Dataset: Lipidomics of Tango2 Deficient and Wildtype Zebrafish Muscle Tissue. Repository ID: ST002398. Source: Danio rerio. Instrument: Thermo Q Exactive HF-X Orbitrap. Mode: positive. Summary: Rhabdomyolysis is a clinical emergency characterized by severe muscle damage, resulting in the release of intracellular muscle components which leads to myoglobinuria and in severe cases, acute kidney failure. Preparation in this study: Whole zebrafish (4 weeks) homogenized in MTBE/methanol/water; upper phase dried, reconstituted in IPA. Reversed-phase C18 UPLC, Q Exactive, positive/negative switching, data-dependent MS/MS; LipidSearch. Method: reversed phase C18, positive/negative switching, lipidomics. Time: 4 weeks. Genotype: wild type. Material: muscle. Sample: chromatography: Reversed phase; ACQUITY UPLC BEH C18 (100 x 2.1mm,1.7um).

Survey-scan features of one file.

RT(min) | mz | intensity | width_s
14.15 | 629.547 | 4.1e6 | 11
14.15 | 285.221 | 3.1e6 | 8
14.17 | 891.685 | 2.1e7 | 20
14.17 | 1135.058 | 5.2e6 | 5
14.17 | 797.665 | 3.4e6 | 9
14.19 | 849.695 | 5.6e7 | 7
14.19 | 801.698 | 4.0e7 | 9
14.19 | 809.703 | 1.1e7 | 9
14.19 | 1697.459 | 8.8e6 | 9
14.19 | 340.293 | 3.8e6 | 9
14.24 | 861.733 | 2.6e7 | 8
14.24 | 835.717 | 2.4e7 | 12
14.24 | 1749.494 | 1.2e7 | 9
14.24 | 1723.472 | 1.1e7 | 17
14.24 | 1775.506 | 6.6e6 | 9
14.24 | 265.253 | 3.7e6 | 12
14.26 | 755.620 | 4.1e6 | 9
14.28 | 929.759 | 6.0e7 | 12
14.28 | 874.770 | 2.5e7 | 16
14.28 | 507.442 | 8.3e6 | 12
14.28 | 901.776 | 5.7e6 | 15
14.28 | 809.663 | 4.9e6 | 36
14.30 | 780.708 | 1.7e7 | 17
14.30 | 955.775 | 1.7e7 | 12
14.33 | 815.713 | 4.2e7 | 11
14.33 | 673.518 | 1.0e7 | 4
14.33 | 1711.475 | 5.4e6 | 8
14.33 | 944.720 | 5.2e6 | 11
14.33 | 1777.516 | 5.1e6 | 9
14.35 | 917.700 | 2.2e7 | 17
14.35 | 533.457 | 2.1e7 | 12
14.35 | 1023.823 | 1.8e7 | 8
14.35 | 509.457 | 1.6e7 | 9
14.35 | 953.802 | 1.5e7 | 8
14.35 | 838.698 | 9.5e6 | 12
14.35 | 938.817 | 7.0e6 | 9
14.35 | 570.460 | 5.9e6 | 8
14.35 | 811.682 | 3.2e6 | 9
14.37 | 926.788 | 2.0e7 | 15
14.37 | 645.488 | 1.2e7 | 8
14.37 | 677.550 | 7.3e6 | 27
14.37 | 913.726 | 6.4e6 | 9
14.37 | 259.206 | 5.4e6 | 9
14.39 | 985.806 | 1.4e7 | 11
14.39 | 979.774 | 8.4e6 | 13
14.39 | 1737.494 | 7.0e6 | 9
14.39 | 981.789 | 6.9e6 | 7
14.39 | 1478.012 | 5.8e6 | 8
14.39 | 685.624 | 3.7e6 | 11
14.42 | 651.535 | 3.9e7 | 11
14.42 | 863.710 | 3.7e7 | 13
14.42 | 760.586 | 2.9e7 | 7
14.42 | 806.570 | 1.8e7 | 7
14.42 | 957.791 | 1.8e7 | 11
14.42 | 837.695 | 1.5e7 | 11
14.42 | 862.770 | 1.1e7 | 11
14.42 | 879.688 | 9.8e6 | 5
14.42 | 1010.817 | 8.2e6 | 12
14.42 | 786.600 | 7.2e6 | 9
14.42 | 734.569 | 6.8e6 | 20
14.42 | 969.778 | 6.8e6 | 7
14.42 | 808.584 | 5.8e6 | 8
14.42 | 638.523 | 5.7e6 | 8
14.42 | 888.713 | 4.5e6 | 8
14.42 | 978.762 | 4.2e6 | 8
14.44 | 1024.833 | 5.2e7 | 8
14.44 | 893.758 | 4.4e7 | 9
14.44 | 615.535 | 2.7e7 | 12
14.44 | 613.519 | 2.3e7 | 12
14.44 | 611.504 | 2.2e7 | 9
14.44 | 653.550 | 1.6e7 | 12
14.44 | 675.535 | 1.0e7 | 8
14.44 | 905.703 | 1.0e7 | 9
14.44 | 953.756 | 9.1e6 | 29
14.44 | 679.566 | 8.7e6 | 9
14.44 | 939.743 | 8.5e6 | 8
14.44 | 943.716 | 7.5e6 | 12
14.44 | 1726.485 | 7.3e6 | 15
14.44 | 610.491 | 6.9e6 | 9
14.44 | 1425.394 | 6.8e6 | 8
14.44 | 914.782 | 6.5e6 | 9
14.44 | 782.570 | 6.1e6 | 9
14.44 | 1455.018 | 5.8e6 | 8
14.44 | 635.505 | 5.2e6 | 11
14.44 | 664.458 | 5.2e6 | 19
14.44 | 1700.479 | 5.1e6 | 7
14.44 | 1714.490 | 5.0e6 | 7
14.44 | 607.392 | 4.0e6 | 8
14.44 | 1475.993 | 3.7e6 | 7
14.46 | 960.803 | 5.9e7 | 9
14.46 | 889.726 | 5.7e7 | 9
14.46 | 927.742 | 3.5e7 | 9
14.46 | 917.758 | 2.3e7 | 9
14.46 | 825.695 | 2.0e7 | 8
14.46 | 592.538 | 1.7e7 | 7
14.46 | 915.741 | 1.1e7 | 9
14.46 | 986.815 | 1.1e7 | 12
14.46 | 940.797 | 1.1e7 | 8
14.46 | 1688.475 | 7.0e6 | 7
14.46 | 943.772 | 4.8e6 | 5
